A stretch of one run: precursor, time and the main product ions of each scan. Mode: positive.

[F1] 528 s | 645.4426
m/z 618.6146 100; 645.4409 97; 264.2672 42; 369.3498 21; 600.6066 18; 492.4670 17; 250.2518 16; 475.2976 16; 282.2768 15; 252.2664 11.

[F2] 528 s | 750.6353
m/z 703.5615 100; 727.6399 37; 727.5618 14; 750.6362 8; 335.2199 5; 369.3511 4; 370.3522 3; 645.4388 2.

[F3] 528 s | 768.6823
m/z 768.6820 100; 703.5601 50; 88.1130 22; 727.6386 18; 750.6348 9; 727.5618 7; 750.5559 4; 369.3515 3; 184.0723 2; 335.2175 2.

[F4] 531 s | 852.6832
m/z 852.6869 100; 369.3515 32; 184.0727 14; 698.6057 10; 370.3556 3; 663.5715 3; 371.3575 2; 645.5616 1; 793.6252 1; 681.5721 1.

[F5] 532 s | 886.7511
m/z 852.6880 100; 851.7128 87; 886.7463 51; 184.0730 7; 595.4706 6; 575.5006 5; 597.4901 5; 573.4866 5; 571.4717 4; 698.6057 3.

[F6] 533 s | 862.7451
m/z 854.6949 100; 827.7070 19; 862.7352 12; 184.0724 7; 549.4832 4; 599.5013 2.

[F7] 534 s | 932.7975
m/z 932.7875 100; 615.4960 27; 897.7504 26; 854.6935 16; 603.5311 15; 773.6267 15; 827.7070 10; 862.7342 9; 879.7410 5; 491.3711 4.

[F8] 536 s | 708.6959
m/z 632.6332 100; 264.2685 97; 708.6967 47; 282.2777 16; 614.6207 13; 59.0625 13; 650.6438 10; 252.2675 9; 602.6239 4; 368.3896 3.

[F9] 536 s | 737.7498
m/z 632.6337 100; 708.6946 84; 737.7485 83; 264.2678 41; 88.1128 39; 59.0626 26; 614.6223 14; 650.6411 14; 708.6121 13; 282.2773 7.

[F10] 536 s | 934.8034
m/z 917.7192 100; 934.7996 48; 912.7388 43; 877.7258 29; 737.6136 4; 884.7196 3; 899.7223 3; 597.4859 3; 899.7620 3; 595.4683 2.

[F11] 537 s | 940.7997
m/z 917.7182 100; 940.7889 83; 934.7993 82; 912.7328 44; 877.7250 37; 934.7075 21; 899.7315 9; 905.7429 6; 597.4886 5; 617.5051 4.

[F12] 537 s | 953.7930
m/z 953.7872 100; 940.7865 88; 917.7134 45; 934.7982 31; 877.7251 24; 912.7387 18; 934.7263 17; 940.7082 16; 905.7501 6; 59.0624 6.

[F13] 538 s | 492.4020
m/z 413.2665 100; 102.1290 57; 149.0245 5; 60.0822 3; 60.0871 2.

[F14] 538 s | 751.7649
m/z 632.6314 100; 264.2684 38; 650.6440 14; 580.5392 10; 751.7646 10; 413.2648 9; 614.6193 7; 282.2778 7; 102.1282 6; 252.2682 4.

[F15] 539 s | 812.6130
m/z 632.6318 100; 812.6163 60; 264.2676 28; 184.0726 18; 751.7662 16; 650.6437 12; 614.6163 8; 580.5388 7; 413.2643 7; 751.5625 7.

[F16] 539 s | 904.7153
m/z 878.7014 100; 631.4942 91; 605.4781 69; 577.5193 44; 887.7343 21; 184.0733 15; 293.2115 14; 869.7217 6; 829.7136 4; 551.5015 2.

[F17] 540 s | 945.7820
m/z 904.7471 100; 945.7842 90; 631.4937 51; 605.4771 35; 577.5157 29; 887.7324 10; 293.2108 9; 878.7001 8; 59.0619 5; 869.7253 4.

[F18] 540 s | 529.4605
m/z 149.0227 100; 279.0885 94; 219.0568 91; 195.0155 84; 529.4565 53; 177.0454 47; 237.0637 44; 195.0550 41; 279.1127 37; 219.0920 35.

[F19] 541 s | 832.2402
m/z 832.2417 100; 672.6260 19; 355.0703 18; 784.5849 16; 724.6210 7; 299.0620 5; 429.0889 3; 503.1067 3; 184.0726 2; 239.0947 2.

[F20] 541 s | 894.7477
m/z 832.2404 100; 355.0688 25; 784.5798 12; 672.6236 10; 299.0611 9; 239.0947 5; 503.1064 4; 429.0885 4; 724.6227 4; 415.0349 4.

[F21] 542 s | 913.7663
m/z 913.7584 100; 878.7316 88; 906.7695 84; 894.7210 18; 577.5171 15; 633.5005 12; 615.4988 10; 871.7382 10; 832.2398 9; 632.4954 8.

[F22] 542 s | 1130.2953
m/z 936.7435 100; 901.7270 36; 1130.2944 27; 878.7246 12; 599.5001 10; 913.7532 10; 575.5035 9; 601.5162 7; 371.1001 4; 621.4832 4.

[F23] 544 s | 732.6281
m/z 709.5509 100; 646.6470 81; 369.3498 52; 704.5652 30; 709.6316 25; 732.6234 21; 709.6995 20; 664.6520 17; 669.5576 17; 278.2832 13.

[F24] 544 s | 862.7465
m/z 853.7212 100; 827.7101 29; 810.5985 28; 862.7476 17; 549.4834 5; 709.5520 5; 597.4844 5; 184.0724 5; 599.4996 4; 646.6492 4.

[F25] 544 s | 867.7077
m/z 853.7196 100; 867.7012 66; 827.7089 49; 862.7440 26; 810.5987 20; 549.4861 13; 571.4701 8; 599.5034 8; 573.4846 6; 809.6965 5.

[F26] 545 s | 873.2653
m/z 867.7010 100; 853.7198 71; 827.7065 39; 862.7459 18; 810.5961 16; 873.2672 13; 549.4891 10; 599.4972 7; 786.6031 6; 571.4713 5.

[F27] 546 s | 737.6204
m/z 737.6160 100; 647.4553 46; 686.5518 32; 721.6196 29; 686.6367 17; 59.0627 14; 88.1128 2; 369.3511 2; 370.3509 2; 647.5678 1.

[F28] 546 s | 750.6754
m/z 737.6167 100; 647.4556 28; 686.5511 27; 721.6196 18; 750.6712 17; 686.6387 13; 88.1125 11; 737.7373 4; 709.3820 2; 369.3526 2.

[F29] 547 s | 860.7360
m/z 786.5992 100; 843.7050 26; 860.7299 25; 184.0722 21; 782.5659 20; 760.5826 16; 758.5668 11; 549.4870 10; 615.4966 7; 561.4454 6.

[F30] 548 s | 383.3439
m/z 369.3514 100; 367.3349 36; 161.1312 12; 147.1157 11; 175.1488 7; 159.1160 5; 135.1162 5; 149.1320 5; 215.1811 5; 233.2239 4.

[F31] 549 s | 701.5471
m/z 685.5515 100; 701.5460 83; 680.6192 48; 369.3506 44; 671.5717 17; 645.5612 14; 685.6151 13; 317.2078 9; 367.3358 6; 333.2037 5.

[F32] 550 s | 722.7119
m/z 701.5471 100; 685.5518 61; 369.3516 54; 680.6212 42; 708.6270 30; 370.3550 28; 371.3579 20; 722.7141 19; 59.0625 15; 685.6131 12.

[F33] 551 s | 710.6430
m/z 640.6284 100; 369.3513 92; 710.6406 86; 692.6321 17; 360.3503 13; 684.6126 11; 367.3359 8; 411.3458 8; 675.6663 7; 370.3549 7.

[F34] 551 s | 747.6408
m/z 711.5673 100; 747.6372 53; 59.0622 12; 711.6400 12; 369.3509 12; 710.6399 9; 370.3537 8; 640.6271 7; 343.2226 6; 693.6371 3.

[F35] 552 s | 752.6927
m/z 752.6894 100; 747.6360 69; 711.5671 50; 88.1129 43; 711.6383 7; 710.6393 5; 369.3512 4; 640.6233 2; 370.3560 2; 343.2203 2.

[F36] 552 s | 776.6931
m/z 752.6890 100; 776.6898 66; 747.6385 30; 88.1126 26; 711.5674 21; 752.5538 4; 711.6230 2; 369.3510 2.

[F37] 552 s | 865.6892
m/z 776.6879 100; 752.6871 71; 865.6909 60; 747.6371 24; 711.5685 18; 830.7317 15; 574.4874 6; 552.5048 3; 711.6500 3; 550.4946 2.

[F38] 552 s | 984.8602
m/z 865.6875 100; 776.6870 78; 752.6887 52; 830.7262 26; 865.7601 17; 747.6356 17; 711.5668 12; 574.4888 9; 552.5031 6; 88.1125 6.

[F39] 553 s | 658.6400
m/z 640.6274 100; 149.0211 37; 195.0516 24; 360.3497 21; 279.0913 19; 195.0172 19; 219.0565 16; 237.0651 16; 177.0423 16; 219.0883 7.

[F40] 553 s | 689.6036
m/z 687.5667 100; 369.3506 13; 370.3537 5; 319.2237 5; 646.6458 4; 664.6005 3; 664.6472 3; 640.6230 2; 301.2120 2.

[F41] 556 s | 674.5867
m/z 639.6216 100; 647.5750 15; 359.3458 13; 369.3510 4; 640.6285 2.

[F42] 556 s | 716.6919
m/z 703.6947 100; 369.3499 86; 703.5518 44; 59.0621 43; 716.6890 37; 682.6234 27; 647.5791 16; 367.3355 13; 184.0722 5; 639.6141 4.

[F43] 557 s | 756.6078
m/z 703.6939 100; 369.3498 74; 756.6002 70; 703.5490 51; 716.6865 50; 682.6243 29; 647.5698 15; 696.5804 14; 367.3336 9; 355.2500 7.

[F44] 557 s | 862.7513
m/z 862.7433 100; 756.6035 82; 703.6891 77; 369.3491 51; 716.6865 35; 703.5521 35; 696.5854 21; 682.6207 21; 589.4779 20; 845.7202 17.

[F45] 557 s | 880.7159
m/z 880.7149 100; 862.7473 37; 703.6936 21; 756.6037 21; 184.0717 13; 589.4772 11; 716.6915 9; 703.5504 9; 369.3493 9; 845.7173 8.

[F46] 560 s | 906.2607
m/z 906.2577 100; 429.0880 15; 355.0692 10; 369.3510 8; 696.5892 4; 359.0269 3; 299.0608 3; 239.0936 2; 503.1057 1; 889.2292 1.

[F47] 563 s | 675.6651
m/z 640.6263 100; 360.3518 50; 675.6648 19; 642.2804 7; 658.6391 5; 641.9120 3; 638.5783 3.

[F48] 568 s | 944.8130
m/z 905.7576 100; 940.7937 74; 944.8193 51; 603.5336 48; 909.7792 16; 623.5008 13; 577.5156 11; 750.6748 8; 649.5193 4; 881.7551 4.

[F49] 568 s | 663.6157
m/z 369.3507 100; 295.2267 30; 277.2163 19; 161.1322 4; 147.1168 3; 243.2104 3; 135.1166 2; 179.1432 2.

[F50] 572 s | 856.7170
m/z 764.6862 100; 856.7134 54; 184.0720 10; 493.4224 4; 547.4711 4; 764.5721 4; 467.4071 3; 575.5009 3; 519.4390 3; 465.3921 2.

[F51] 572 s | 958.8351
m/z 958.8334 100; 864.7095 58; 864.7570 54; 856.7103 44; 591.4959 34; 764.6859 26; 565.4796 16; 551.4997 11; 577.5156 10; 847.7256 6.

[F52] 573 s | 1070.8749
m/z 958.8329 100; 663.5671 94; 369.3505 51; 295.2250 40; 864.7025 39; 864.7556 25; 856.7106 19; 1070.8679 18; 591.4959 13; 764.6863 12.

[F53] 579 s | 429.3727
m/z 383.3318 100; 413.2664 79; 429.3735 11; 301.1372 9; 165.0916 5; 157.1001 3; 383.3582 2; 135.1195 2.

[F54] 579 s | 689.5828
m/z 478.3863 100; 413.2673 75; 383.3301 62; 689.5786 48; 515.4078 47; 369.3520 25; 329.2141 19; 143.0166 16; 429.3680 11; 321.2418 10.

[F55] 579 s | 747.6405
m/z 726.6631 100; 689.5801 95; 478.3886 90; 413.2656 69; 383.3319 65; 369.3508 60; 747.6314 54; 453.3950 49; 467.4063 38; 481.4253 29.

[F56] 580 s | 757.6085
m/z 757.6110 100; 726.6575 73; 478.3878 57; 413.2620 50; 747.6220 50; 689.5750 46; 383.3311 33; 369.3492 31; 453.3908 23; 515.4108 22.

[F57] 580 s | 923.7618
m/z 840.7042 100; 923.7643 56; 769.6306 23; 834.7198 11; 757.6154 9; 519.4402 9; 823.6867 8; 521.4573 8; 545.4536 7; 834.5976 7.

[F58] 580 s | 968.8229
m/z 923.7590 100; 840.7046 66; 968.8218 20; 769.6273 15; 933.7877 12; 823.6780 5; 519.4370 5; 543.4371 5; 834.5927 5; 573.4901 4.

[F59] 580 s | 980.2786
m/z 980.2794 100; 923.7627 52; 840.7043 38; 963.7258 34; 968.8224 19; 933.7867 15; 429.0881 10; 769.6301 10; 503.1053 9; 355.0702 7.

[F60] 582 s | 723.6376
m/z 369.3498 100; 723.6329 69; 59.0622 24; 710.6406 22; 297.2415 17; 682.6053 16; 665.5877 15; 149.0216 15; 391.2837 12; 383.3277 6.

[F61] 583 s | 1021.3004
m/z 866.7200 100; 910.7456 80; 1021.3029 43; 599.5016 38; 874.6901 23; 601.5132 18; 845.6606 12; 795.6442 12; 893.7197 9; 790.6882 8.

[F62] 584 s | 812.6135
m/z 786.5978 100; 184.0724 36; 760.5793 34; 812.6107 30; 782.5630 26.

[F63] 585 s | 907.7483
m/z 892.7369 100; 907.7452 37; 597.4843 26; 821.6577 18; 875.7094 13; 595.4690 13; 599.5018 6; 619.5277 5; 573.4857 4; 816.7074 4.

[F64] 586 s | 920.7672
m/z 916.7501 100; 920.7621 97; 899.7656 40; 617.5111 20; 615.4973 14; 605.5482 14; 907.7471 10; 892.7346 10; 603.5318 9; 885.7838 7.

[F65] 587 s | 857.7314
m/z 842.7225 100; 857.7262 66; 854.7188 59; 547.4704 34; 597.4865 33; 545.4566 32; 825.6964 19; 599.5035 13; 571.4716 10; 59.0621 10.

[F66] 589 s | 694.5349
m/z 579.5361 100; 149.0222 93; 694.5432 36; 391.2855 28; 436.3534 11; 579.5609 11; 579.5059 9; 137.1310 6; 123.1146 6; 57.0740 3.

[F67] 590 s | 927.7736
m/z 918.7514 100; 597.4863 21; 599.4998 20; 927.7774 15; 621.4879 13; 901.7255 10; 623.5020 8; 337.2730 3; 883.7345 3; 619.5272 2.

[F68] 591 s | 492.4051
m/z 149.0229 100; 102.1281 51; 167.0328 14; 391.2833 13; 279.1584 5; 492.4020 5; 209.0808 4; 191.0707 3.

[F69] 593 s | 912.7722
m/z 912.7689 100; 597.4843 80; 599.5003 58; 909.7604 54; 601.5168 53; 894.7495 36; 877.7233 23; 895.7367 14; 603.5323 13; 88.1122 4.

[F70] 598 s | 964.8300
m/z 876.7094 100; 964.8248 38; 862.7542 11; 862.6990 6; 551.4999 6; 88.1131 6; 547.4695 2.

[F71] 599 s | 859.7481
m/z 856.7336 100; 859.7456 49; 780.7042 33; 599.4986 13; 561.4824 12; 559.4698 12; 839.7087 8; 597.4834 8; 59.0625 7; 535.4681 7.

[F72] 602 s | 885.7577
m/z 885.7607 100; 880.7175 80; 849.6922 75; 197.0809 22; 863.6887 21; 59.0628 14; 868.7312 5; 806.7267 5; 845.6839 3; 867.6836 3.

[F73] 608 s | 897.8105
m/z 600.5023 100; 880.7409 92; 602.5184 62; 599.5000 54; 598.4881 51; 601.5159 31; 597.4845 25; 576.5032 16; 624.5032 10; 862.7310 9.

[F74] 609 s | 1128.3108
m/z 1128.3097 100; 600.5023 32; 897.7663 29; 602.5182 17; 599.4989 16; 880.7415 13; 598.4866 12; 429.0852 10; 355.0674 9; 601.5143 8.

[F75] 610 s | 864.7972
m/z 858.7511 100; 864.7859 30; 561.4855 29; 599.4995 16; 601.5161 15; 563.5000 11; 559.4691 10; 841.7230 9; 577.5175 7; 573.4846 6.

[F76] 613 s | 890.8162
m/z 884.7657 100; 890.8073 77; 587.5003 22; 88.1126 17; 599.5006 14; 589.5167 13; 867.7389 12; 577.5154 8; 885.2869 8; 575.4977 8.

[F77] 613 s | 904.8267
m/z 890.8055 100; 884.7646 52; 904.8186 40; 890.7239 15; 579.5305 12; 577.5153 11; 603.5330 10; 102.1280 9; 587.4984 9; 575.4982 6.

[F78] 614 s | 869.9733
m/z 808.7349 100; 549.4838 35; 535.4699 31; 563.5000 30; 509.4535 26; 537.4855 14; 523.4707 11; 577.5167 6; 808.5841 6; 521.4531 5.

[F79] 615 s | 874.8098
m/z 576.5031 100; 577.5063 100; 601.5072 88; 857.7462 87; 600.5043 76; 575.4973 63; 574.4897 28; 603.5229 23; 599.5015 23; 602.5203 20.

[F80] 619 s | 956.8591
m/z 956.8580 100; 942.8411 60; 102.1279 23; 939.7565 4; 88.1123 1.

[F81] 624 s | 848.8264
m/z 549.4827 100; 575.4985 86; 551.4986 79; 577.5132 60; 603.5306 38; 831.7388 11; 577.0681 7; 547.4698 7; 846.0491 6; 263.2361 6.

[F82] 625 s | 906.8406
m/z 892.8268 100; 886.7803 81; 889.7899 68; 906.8369 55; 853.7220 49; 892.7415 21; 589.5179 18; 601.5197 10; 599.4996 9; 577.5158 8.

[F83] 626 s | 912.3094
m/z 906.7586 100; 912.3124 69; 608.8570 16; 607.8515 15; 609.8640 15; 610.8687 11; 892.8284 10; 886.7803 8; 889.7913 7; 611.8782 7.

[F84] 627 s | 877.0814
m/z 577.5085 100; 603.5222 76; 602.5195 59; 576.5037 57; 578.5181 53; 579.5220 52; 575.4991 34; 601.5147 31; 859.7625 19; 604.5336 7.

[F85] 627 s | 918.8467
m/z 613.8874 100; 614.8915 83; 918.8428 11; 612.8832 9; 615.8963 5; 603.5229 4; 577.5079 4; 602.5193 3; 576.5037 3; 579.5220 3.

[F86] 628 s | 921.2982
m/z 614.8939 100; 613.8894 86; 615.8964 41; 919.3522 37; 616.8987 33; 918.3452 12; 612.8825 6; 918.8470 2.

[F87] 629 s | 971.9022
m/z 958.8750 100; 944.8580 57; 88.1128 40; 959.3765 10; 89.1154 4; 924.7919 2; 945.3784 2; 958.7208 2.

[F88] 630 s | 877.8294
m/z 578.5182 100; 577.5135 65; 602.5209 58; 576.5052 57; 604.5315 46; 603.5265 38; 575.5010 25; 579.5240 24; 601.5156 22; 580.5269 18.

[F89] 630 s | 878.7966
m/z 878.8005 100; 578.5178 49; 604.5316 33; 577.5117 32; 579.5236 30; 603.5256 25; 580.5269 16; 576.5052 12; 605.5355 12; 602.5212 10.

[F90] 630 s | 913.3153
m/z 913.3208 100; 601.5173 80; 603.5325 62; 609.8660 23; 610.8719 20; 608.8589 19; 599.5010 18; 611.8781 13; 627.5312 13; 577.5161 9.

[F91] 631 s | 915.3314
m/z 915.3303 100; 611.8790 33; 610.8721 32; 612.8848 18; 913.3182 10; 613.8896 6; 609.8652 5; 608.8581 3; 913.8025 2; 601.5150 1.

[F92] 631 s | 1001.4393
m/z 950.8153 100; 603.5329 22; 1001.4387 18; 651.5319 12; 933.7874 8; 102.1283 5; 649.5170 5; 629.5485 5; 915.3320 4; 653.5497 4.

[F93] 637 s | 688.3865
m/z 673.5828 100; 369.3492 49; 245.2245 10; 233.2221 8; 305.2449 7; 135.1215 7; 287.2700 6; 149.1325 6; 307.2567 6; 147.1160 4.

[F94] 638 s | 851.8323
m/z 578.5181 100; 577.5149 78; 552.5030 67; 551.5000 48; 550.4880 5; 549.4836 3; 580.5336 3; 606.5505 3; 834.7549 2; 579.5293 2.

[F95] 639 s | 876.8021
m/z 603.5272 100; 577.5119 88; 876.7904 63; 575.4972 37; 579.5264 22; 859.7681 20; 578.5283 14; 605.5366 12; 579.0814 11; 579.2687 9.

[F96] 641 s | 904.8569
m/z 605.5375 100; 604.5341 92; 603.5270 55; 607.5536 26; 602.5198 25; 606.5507 23; 881.7507 21; 887.7905 13; 631.5546 7; 601.5154 7.

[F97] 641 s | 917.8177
m/z 605.5390 100; 904.8184 97; 604.5351 85; 917.8227 55; 603.5261 52; 607.5532 26; 602.5182 25; 606.5482 25; 887.7908 9; 631.5573 7.

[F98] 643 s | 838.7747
m/z 369.3505 100; 838.7834 63; 565.5187 39; 551.5034 19; 716.6332 15; 537.4855 10; 579.5320 9; 640.6011 5.

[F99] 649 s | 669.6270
m/z 371.3575 100; 370.3539 66; 669.6256 43; 372.3609 33; 369.3497 17; 161.1310 2; 162.1351 2.

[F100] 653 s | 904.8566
m/z 605.5466 100; 603.5317 76; 631.5651 18; 607.5627 18; 577.5181 15; 887.8046 5; 575.5018 3; 901.9316 3; 579.5327 3; 265.2522 2.

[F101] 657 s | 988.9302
m/z 974.9024 100; 930.8423 76; 988.9198 34; 631.5635 22; 603.5319 10; 633.5758 7; 629.5472 5; 102.1279 5; 601.5162 5; 974.8155 4.

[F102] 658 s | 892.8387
m/z 871.7711 100; 892.8309 52; 591.5330 15; 593.5475 14; 605.5481 13; 619.5638 5; 577.5176 3; 579.5320 3; 601.5165 2.

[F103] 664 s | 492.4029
m/z 102.1288 100; 429.3731 42; 478.3877 29; 492.4047 13; 369.3510 10; 60.0833 3; 165.0922 3.

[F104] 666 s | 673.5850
m/z 149.0226 100; 673.5861 35; 391.2830 24; 167.0330 13; 279.1576 7; 209.0786 6; 191.0708 5; 305.2487 2.

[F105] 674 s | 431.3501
m/z 429.3722 100; 431.3490 33; 165.0897 15; 415.3565 12; 167.0694 6; 205.1209 3; 191.1054 3; 163.1107 3; 177.0898 3.

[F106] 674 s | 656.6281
m/z 369.3507 100; 429.3719 33; 492.4036 30; 431.3524 19; 656.6373 10; 415.3548 5; 161.1315 3; 147.1151 3; 475.2905 2.

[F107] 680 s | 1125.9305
m/z 1125.9414 100; 429.3713 40; 876.7979 31; 577.5156 15; 369.3502 13; 603.5314 9; 1107.9266 8; 445.3659 7; 757.5970 5; 739.5830 4.

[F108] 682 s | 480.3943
m/z 478.3874 100; 391.2840 16; 88.1128 14; 480.3970 5; 89.1152 5; 149.0229 4; 436.3419 3; 209.0774 3; 279.1562 3.

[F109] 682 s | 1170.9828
m/z 429.3725 100; 1170.9902 86; 478.3872 48; 445.3650 28; 391.2831 6; 480.3937 5; 415.3578 4; 431.3512 3; 1125.9364 3; 369.3502 2.

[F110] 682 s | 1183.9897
m/z 1183.9934 100; 429.3724 77; 445.3669 33; 1170.9916 28; 478.3866 6; 503.4193 3; 1125.9408 2; 369.3507 2.

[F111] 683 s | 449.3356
m/z 429.3698 100; 445.3645 41; 165.0902 13; 59.0622 10; 417.3694 6; 427.3552 5; 177.0910 5; 411.3603 4; 139.0740 4; 307.2957 4.

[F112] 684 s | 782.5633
m/z 369.3501 100; 429.3731 55; 782.5641 49; 445.3647 18; 492.4014 15; 670.6517 14; 184.0709 13; 602.5124 6; 161.1316 4; 417.3736 4.

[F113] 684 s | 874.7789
m/z 369.3496 100; 782.5657 99; 429.3702 61; 874.7804 41; 184.0716 37; 445.3666 31; 492.4020 21; 670.6422 16; 577.5108 12; 601.5120 10.

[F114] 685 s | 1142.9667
m/z 429.3717 100; 445.3664 54; 960.8914 53; 1142.9652 26; 1125.9365 13; 661.6090 10; 687.6253 7; 603.5321 6; 663.6255 6; 575.5015 5.

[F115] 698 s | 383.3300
m/z 383.3293 100; 279.0919 39; 219.0552 21; 149.0224 17; 195.0167 17; 237.0628 14; 177.0426 13; 195.0525 12; 219.0889 11; 237.0999 9.

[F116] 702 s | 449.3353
m/z 59.0622 100; 449.3397 78.

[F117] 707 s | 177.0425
m/z 149.0226 100; 98.9748 8.

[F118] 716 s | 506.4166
m/z 116.1435 100; 506.4211 33; 88.1126 10.

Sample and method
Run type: pooled QC
Dataset: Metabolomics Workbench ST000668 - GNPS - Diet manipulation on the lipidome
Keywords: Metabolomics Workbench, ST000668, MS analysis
